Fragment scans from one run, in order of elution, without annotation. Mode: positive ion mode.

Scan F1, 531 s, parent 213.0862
peak	mz	Int.
1	95.048	5
2	95.085	6
3	98.059	11
4	103.053	26
5	104.061	6
6	105.034	5
7	107.048	100
8	108.051	12
9	109.027	8
10	114.091	6
11	115.053	8
12	117.069	4
13	121.028	11
14	128.061	11
15	129.069	8
16	135.043	50
17	141.070	15
18	143.084	4
19	151.053	6
20	152.062	42
21	153.066	12
22	154.074	7
23	165.070	52
24	166.076	14
25	167.085	28
26	176.062	11
27	177.070	19
28	178.073	6
29	183.147	4
30	194.073	8
31	195.080	4
32	197.058	4
33	198.066	3
34	211.076	4
35	211.144	4
36	213.090	14

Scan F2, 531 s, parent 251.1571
peak	mz	Int.
1	103.053	16
2	107.048	72
3	109.028	7
4	117.032	4
5	121.028	7
6	123.043	11
7	128.061	5
8	129.069	4
9	135.043	85
10	141.069	4
11	143.084	4
12	151.053	4
13	152.061	35
14	165.070	29
15	166.077	12
16	167.085	32
17	176.061	8
18	177.070	22
19	194.072	4
20	195.080	22
21	199.076	4
22	212.083	6
23	213.091	100
24	214.094	6

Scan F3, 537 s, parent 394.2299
peak	mz	Int.
1	112.087	20
2	120.009	12
3	120.054	18
4	120.079	14
5	121.010	18
6	134.099	15
7	143.014	16
8	145.105	20
9	147.080	15
10	149.024	100
11	150.018	14
12	150.029	15
13	153.065	16
14	154.984	21
15	175.036	15
16	177.988	17
17	183.958	14
18	207.008	14
19	214.145	12
20	215.938	27
21	220.062	14
22	220.083	16
23	221.971	13
24	227.080	12
25	241.029	15
26	248.092	12
27	248.123	15
28	251.195	14
29	255.009	21
30	260.135	18
31	275.073	14
32	292.146	14
33	295.046	18
34	299.211	19
35	349.959	15
36	379.181	16

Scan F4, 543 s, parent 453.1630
peak	mz	Int.
1	95.082	6
2	101.073	8
3	102.067	8
4	119.082	6
5	132.081	8
6	141.013	5
7	156.096	9
8	164.011	9
9	177.091	8
10	179.002	6
11	182.051	6
12	184.078	6
13	193.047	9
14	205.025	7
15	208.143	7
16	225.088	12
17	241.173	12
18	250.037	7
19	251.059	5
20	252.055	6
21	259.099	13
22	263.106	7
23	277.198	7
24	279.169	6
25	283.231	7
26	286.156	6
27	299.260	5
28	300.114	8
29	303.169	8
30	314.236	8
31	365.023	6
32	385.747	6
33	405.365	7
34	417.189	7
35	451.067	6
36	453.167	100

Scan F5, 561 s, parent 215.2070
peak	mz	Int.
1	98.059	99
2	99.061	39
3	100.068	55
4	102.995	39
5	105.073	42
6	110.058	63
7	113.061	37
8	113.091	39
9	115.053	40
10	121.941	42
11	122.081	49
12	125.141	33
13	127.084	39
14	130.066	36
15	134.958	61
16	134.975	46
17	135.082	34
18	136.096	42
19	139.130	34
20	141.068	34
21	151.005	33
22	151.072	36
23	154.069	39
24	155.058	43
25	164.108	36
26	169.141	34
27	170.081	57
28	172.954	34
29	183.152	45
30	184.151	33
31	189.068	33
32	191.085	100
33	192.094	60
34	194.119	37
35	194.987	42
36	213.161	36

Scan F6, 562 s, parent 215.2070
peak	mz	Int.
1	96.047	27
2	99.062	36
3	100.072	26
4	105.069	34
5	106.066	21
6	107.072	21
7	107.983	38
8	110.055	25
9	114.090	57
10	114.965	24
11	115.025	25
12	116.970	22
13	121.099	33
14	123.114	21
15	124.087	21
16	126.084	27
17	132.005	25
18	134.958	39
19	135.053	24
20	138.127	74
21	139.126	24
22	153.091	24
23	155.078	22
24	157.081	30
25	160.078	25
26	164.068	28
27	166.969	27
28	167.118	24
29	172.206	97
30	184.064	24
31	191.086	100
32	192.095	38
33	195.090	29
34	202.075	36
35	211.138	26
36	212.145	32

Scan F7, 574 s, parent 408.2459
peak	mz	Int.
1	95.088	26
2	105.032	21
3	105.070	24
4	107.962	15
5	115.030	16
6	120.081	49
7	137.130	15
8	144.081	15
9	150.953	17
10	166.053	15
11	171.008	16
12	172.913	18
13	179.987	16
14	192.960	25
15	194.103	15
16	197.133	22
17	199.046	15
18	216.968	20
19	223.206	17
20	241.173	17
21	243.097	19
22	244.834	26
23	267.127	15
24	270.023	17
25	280.134	21
26	283.185	16
27	284.010	20
28	292.096	17
29	307.119	21
30	310.205	15
31	347.204	17
32	350.209	19
33	377.095	100
34	378.092	28
35	379.207	35
36	391.096	19

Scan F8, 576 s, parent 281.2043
peak	mz	Int.
1	97.100	3
2	115.053	3
3	142.043	6
4	190.078	8
5	191.085	59
6	192.093	100
7	193.097	15
8	202.077	14
9	202.098	3
10	203.085	35
11	204.091	9
12	205.100	13
13	219.080	6
14	220.088	100
15	221.090	13
16	231.081	4
17	235.112	8
18	248.116	3
19	273.980	3

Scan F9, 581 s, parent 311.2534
peak	mz	Int.
1	95.084	34
2	97.107	19
3	99.079	13
4	107.964	19
5	109.100	12
6	119.084	12
7	121.103	28
8	122.104	13
9	124.997	12
10	131.974	15
11	135.116	23
12	136.931	19
13	136.974	100
14	139.041	12
15	143.038	13
16	148.037	13
17	154.983	19
18	157.129	12
19	173.045	18
20	173.059	14
21	176.112	13
22	176.992	15
23	188.072	14
24	194.991	13
25	210.065	14
26	225.045	13
27	230.958	13
28	233.124	13
29	239.069	17
30	248.972	13
31	250.153	12
32	268.064	15
33	288.723	16
34	297.679	24
35	298.182	14
36	308.240	31

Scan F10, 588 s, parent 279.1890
peak	mz	Int.
1	105.032	6
2	107.085	4
3	109.105	4
4	115.055	6
5	118.919	7
6	123.004	3
7	127.053	4
8	129.067	5
9	131.050	5
10	136.930	28
11	140.922	4
12	142.041	9
13	154.941	4
14	155.063	4
15	159.073	3
16	165.069	5
17	178.076	4
18	190.077	14
19	191.085	55
20	192.093	90
21	192.957	4
22	193.097	8
23	198.112	4
24	202.078	22
25	203.086	19
26	204.091	18
27	205.100	20
28	206.106	5
29	219.082	5
30	220.088	100
31	220.141	3
32	221.090	12
33	223.100	5
34	231.082	5
35	235.112	6
36	276.159	10

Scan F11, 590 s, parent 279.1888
peak	mz	Int.
1	105.031	7
2	109.100	4
3	118.919	4
4	131.049	3
5	136.930	12
6	142.044	4
7	143.050	5
8	147.079	3
9	148.958	4
10	155.060	4
11	162.136	3
12	164.062	4
13	178.084	5
14	189.076	3
15	190.078	5
16	191.085	45
17	192.094	84
18	193.096	18
19	202.077	13
20	203.085	28
21	204.092	11
22	205.101	23
23	219.078	17
24	220.088	100
25	221.094	14
26	235.111	9
27	247.117	4
28	260.131	6
29	276.157	9

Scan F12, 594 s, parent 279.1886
peak	mz	Int.
1	115.055	15
2	118.039	4
3	121.028	4
4	136.929	11
5	138.963	3
6	142.041	5
7	149.024	23
8	174.982	3
9	178.078	6
10	189.069	4
11	190.074	4
12	191.086	49
13	192.093	100
14	193.098	15
15	202.077	16
16	203.087	23
17	204.092	12
18	205.100	9
19	219.082	6
20	220.087	82
21	220.141	3
22	221.091	14
23	231.081	4
24	235.111	5

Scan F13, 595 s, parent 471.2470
peak	mz	Int.
1	95.084	5
2	97.101	3
3	120.966	5
4	121.100	5
5	135.115	5
6	145.997	5
7	176.989	5
8	195.003	10
9	260.135	3
10	271.983	3
11	311.258	21
12	312.265	5
13	351.250	4
14	413.204	15
15	431.218	100
16	432.221	14

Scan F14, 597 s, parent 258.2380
peak	mz	Int.
1	95.084	11
2	100.118	5
3	101.948	5
4	102.924	6
5	105.067	13
6	109.099	6
7	118.919	45
8	120.983	5
9	122.948	6
10	125.069	6
11	131.000	5
12	134.958	5
13	136.931	100
14	140.044	7
15	143.083	6
16	148.958	10
17	154.063	5
18	154.941	25
19	156.976	5
20	166.068	10
21	167.074	48
22	168.076	8
23	169.066	5
24	184.005	6
25	184.102	6
26	188.906	7
27	192.091	5
28	192.956	18
29	205.897	6
30	210.968	8
31	213.084	10
32	217.121	5
33	228.977	5
34	240.233	6
35	241.235	8
36	256.265	7

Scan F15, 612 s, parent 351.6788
peak	mz	Int.
1	120.037	5
2	130.058	5
3	149.107	11
4	158.053	6
5	171.084	6
6	196.102	9
7	199.063	5
8	205.092	6
9	214.088	6
10	239.110	5
11	239.140	5
12	243.156	7
13	251.142	5
14	256.131	6
15	257.132	6
16	270.126	8
17	275.135	9
18	282.139	11
19	284.140	13
20	291.148	7
21	292.293	5
22	294.122	5
23	299.166	5
24	300.042	6
25	303.670	13
26	304.167	6
27	312.675	66
28	313.178	28
29	313.207	5
30	314.179	6
31	321.682	100
32	322.182	19
33	322.698	6
34	330.685	61
35	331.187	18
36	334.274	5

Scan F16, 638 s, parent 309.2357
peak	mz	Int.
1	97.065	17
2	97.099	35
3	105.081	16
4	107.085	16
5	109.101	25
6	112.969	13
7	115.056	12
8	119.085	12
9	121.105	12
10	122.068	12
11	133.986	13
12	135.116	38
13	136.973	40
14	143.107	20
15	153.128	16
16	158.996	11
17	162.109	12
18	163.079	16
19	167.050	11
20	168.044	11
21	170.994	12
22	181.157	13
23	185.010	18
24	190.089	11
25	191.175	13
26	206.121	13
27	215.948	11
28	220.136	11
29	233.222	17
30	235.078	11
31	249.980	12
32	251.098	13
33	280.131	12
34	286.174	14
35	307.192	30
36	309.240	100

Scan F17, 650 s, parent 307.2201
peak	mz	Int.
1	98.057	8
2	107.085	7
3	108.089	6
4	117.020	5
5	118.922	4
6	119.085	5
7	122.096	6
8	132.101	4
9	134.955	12
10	136.974	14
11	137.012	5
12	137.962	5
13	142.063	5
14	142.990	5
15	149.987	7
16	154.988	8
17	155.109	5
18	156.981	7
19	158.958	5
20	164.995	6
21	170.955	9
22	175.033	27
23	183.103	7
24	184.994	5
25	185.118	7
26	192.992	5
27	198.082	6
28	199.004	5
29	204.937	6
30	220.084	6
31	228.982	6
32	244.167	5
33	264.168	4
34	286.145	7
35	304.145	6
36	307.223	100

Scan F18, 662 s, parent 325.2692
peak	mz	Int.
1	97.099	13
2	98.069	4
3	98.984	10
4	107.085	6
5	109.098	5
6	112.110	4
7	116.970	8
8	118.961	4
9	118.986	4
10	121.012	3
11	121.099	5
12	122.106	6
13	123.114	3
14	134.957	5
15	134.976	6
16	136.933	3
17	143.037	7
18	160.035	4
19	164.986	3
20	166.055	4
21	175.032	6
22	177.164	6
23	184.206	14
24	184.236	3
25	186.222	100
26	187.226	7
27	192.955	5
28	230.965	4
29	235.029	4
30	253.138	4
31	264.216	5
32	277.067	4
33	279.035	4
34	299.195	3
35	310.167	4
36	325.273	13

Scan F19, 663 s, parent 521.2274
peak	mz	Int.
1	105.032	11
2	176.992	14
3	195.003	30
4	211.112	10
5	239.107	15
6	241.122	3
7	267.102	9
8	269.039	4
9	325.273	18
10	326.276	4
11	345.073	3
12	346.083	8
13	372.099	3
14	373.105	7
15	387.122	8
16	387.159	5
17	388.131	30
18	389.135	6
19	415.154	11
20	427.220	4
21	430.177	100
22	431.181	30
23	432.183	5
24	437.135	4
25	479.183	6
26	519.268	44
27	521.232	11

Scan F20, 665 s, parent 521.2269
peak	mz	Int.
1	105.033	9
2	176.992	17
3	195.003	21
4	211.076	4
5	211.111	8
6	239.107	10
7	267.101	14
8	269.040	4
9	325.274	13
10	346.083	7
11	373.105	9
12	387.122	7
13	387.159	5
14	388.130	32
15	389.131	7
16	415.153	12
17	416.158	5
18	427.221	5
19	430.177	100
20	431.181	23
21	432.183	4
22	437.141	4
23	479.186	9
24	519.269	41
25	521.230	10

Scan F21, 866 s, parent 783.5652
peak	mz	Int.
1	301.141	4
2	393.297	100
3	394.300	22
4	413.266	53
5	414.269	12

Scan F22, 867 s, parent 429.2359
peak	mz	Int.
1	95.082	11
2	97.109	7
3	109.062	14
4	127.111	11
5	130.084	12
6	151.003	8
7	158.965	100
8	175.035	23
9	184.115	7
10	184.890	14
11	198.061	13
12	202.979	7
13	204.182	12
14	211.041	9
15	226.951	90
16	269.224	8
17	289.171	9
18	290.155	9
19	301.147	10
20	311.300	8
21	315.110	9
22	318.032	7
23	323.151	7
24	365.104	12
25	381.321	7
26	385.277	13
27	393.297	29
28	397.291	8
29	426.317	9
30	426.372	15
31	426.409	11
32	427.144	12
33	427.248	18
34	427.308	9
35	427.337	14
36	427.421	11

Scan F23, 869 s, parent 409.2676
peak	mz	Int.
1	135.002	5
2	171.006	22
3	175.036	9
4	184.888	6
5	185.890	5
6	189.014	25
7	190.015	5
8	221.127	3
9	301.141	100
10	302.145	4
11	406.247	4
12	406.336	3
13	407.258	4

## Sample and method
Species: Photorhabdus or Xenorhabdus
MS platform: impact
Preparation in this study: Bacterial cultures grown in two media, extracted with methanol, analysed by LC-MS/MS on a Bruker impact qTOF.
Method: Bruker impact qTOF LC-MS/MS
Material: bacterial culture extract
Extract: methanol
Data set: PhotoXeno Thai screen
